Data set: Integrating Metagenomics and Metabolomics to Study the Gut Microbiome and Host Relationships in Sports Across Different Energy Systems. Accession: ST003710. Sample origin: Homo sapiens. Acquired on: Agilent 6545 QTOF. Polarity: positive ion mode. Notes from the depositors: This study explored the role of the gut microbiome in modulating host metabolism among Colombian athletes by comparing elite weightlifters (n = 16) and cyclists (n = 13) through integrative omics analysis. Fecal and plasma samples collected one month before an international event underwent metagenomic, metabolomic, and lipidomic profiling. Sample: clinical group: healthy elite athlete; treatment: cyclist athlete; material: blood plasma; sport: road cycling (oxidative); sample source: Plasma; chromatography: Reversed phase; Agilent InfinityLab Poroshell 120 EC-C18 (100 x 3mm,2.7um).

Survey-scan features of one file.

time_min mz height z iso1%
18.14 115.964 2.7e3 - -
18.14 68.983 2.4e3 - -
18.14 585.375 1.6e3 - -
18.14 228.270 1.4e3 - -
18.15 716.580 1.2e3 - -
18.15 77.951 1.2e3 - -
18.17 571.430 5.0e3 - -
18.17 96.938 3.6e3 - -
18.17 107.049 2.8e3 - -
18.17 840.487 2.3e3 - -
18.17 627.537 2.0e3 - -
18.17 91.931 1.7e3 - -
18.19 80.940 3.7e3 - -
18.19 76.943 2.0e3 - -
18.20 224.128 4.1e3 - -
18.20 101.949 2.1e3 - -
18.20 149.059 1.6e3 - -
18.20 876.465 1.5e3 - -
18.20 619.491 1.4e3 - -
18.20 101.963 1.3e3 - -
18.22 571.931 2.8e3 2 56
18.22 75.936 1.8e3 - -
18.22 410.762 1.6e3 1 43
18.22 114.092 1.6e3 - -
18.22 110.914 1.3e3 - -
18.22 840.512 1.2e3 - -
18.22 133.930 1.2e3 - -
18.24 398.762 1.3e3 - -
18.25 284.296 1.8e3 - -
18.25 92.904 1.7e3 - -
18.25 99.935 1.5e3 - -
18.25 117.959 1.5e3 - -
18.27 137.964 2.3e3 - -
18.27 68.943 2.0e3 - -
18.27 95.951 1.6e3 - -
18.27 184.885 1.5e3 - -
18.27 89.906 1.3e3 - -
18.28 343.195 1.6e3 - -
18.28 883.437 1.3e3 - -
18.28 222.113 1.3e3 - -
18.28 117.945 1.2e3 - -
18.30 156.890 2.9e3 - -
18.30 83.930 2.2e3 - -
18.30 71.952 1.5e3 - -
18.30 122.054 1.5e3 - -
18.32 114.948 1.8e3 - -
18.32 504.344 1.3e3 - -
18.33 67.935 3.3e3 - -
18.33 101.940 2.5e3 - -
18.33 98.951 1.7e3 - -
18.35 132.102 1.2e3 - -
18.37 885.440 1.4e3 - -
18.38 786.652 2.7e3 - -
18.38 319.195 1.4e3 - -
18.40 907.436 1.6e3 1 45
18.42 302.020 5.8e3 - -
18.42 346.009 3.8e3 1 15
18.42 135.044 3.7e3 - -
18.42 262.074 1.4e3 - -
18.43 112.100 3.1e3 - -
18.43 549.416 1.4e3 - -
18.45 243.006 2.3e3 - -
18.45 114.971 1.4e3 - -
18.45 132.101 1.2e3 - -
18.45 258.862 1.2e3 - -
18.47 117.935 5.6e3 - -
18.47 84.938 3.4e3 - -
18.47 400.935 1.3e3 - -
18.48 99.925 3.7e3 - -
18.52 121.064 1.5e3 - -
18.52 213.888 1.4e3 - -
18.52 742.572 1.2e3 - -
18.55 72.961 2.1e3 - -
18.55 68.943 1.2e3 - -
18.70 400.934 1.2e3 - -
18.71 80.993 2.1e3 - -
18.73 72.953 7.1e3 - -
18.78 105.944 2.0e3 - -
18.80 379.784 1.6e3 - -
18.85 262.857 2.0e3 - -
18.88 442.842 1.4e3 - -
18.88 128.962 1.3e3 - -
18.90 365.790 1.4e3 - -
18.91 453.730 1.2e3 - -
18.93 525.713 1.6e3 - -
18.93 128.972 1.2e3 - -
18.93 70.952 1.2e3 - -
18.94 107.950 2.5e3 - -
18.94 96.961 2.3e3 - -
18.94 406.791 2.0e3 - -
18.96 105.945 2.6e3 - -
18.96 471.795 1.9e3 - -
18.96 379.833 1.5e3 - -
18.96 409.789 1.5e3 - -
18.98 318.791 8.1e3 1 15
18.99 453.824 2.0e3 - -
19.01 235.870 4.5e3 - -
19.01 454.786 3.0e3 - -
19.01 217.860 2.1e3 - -
19.01 90.903 1.6e3 - -
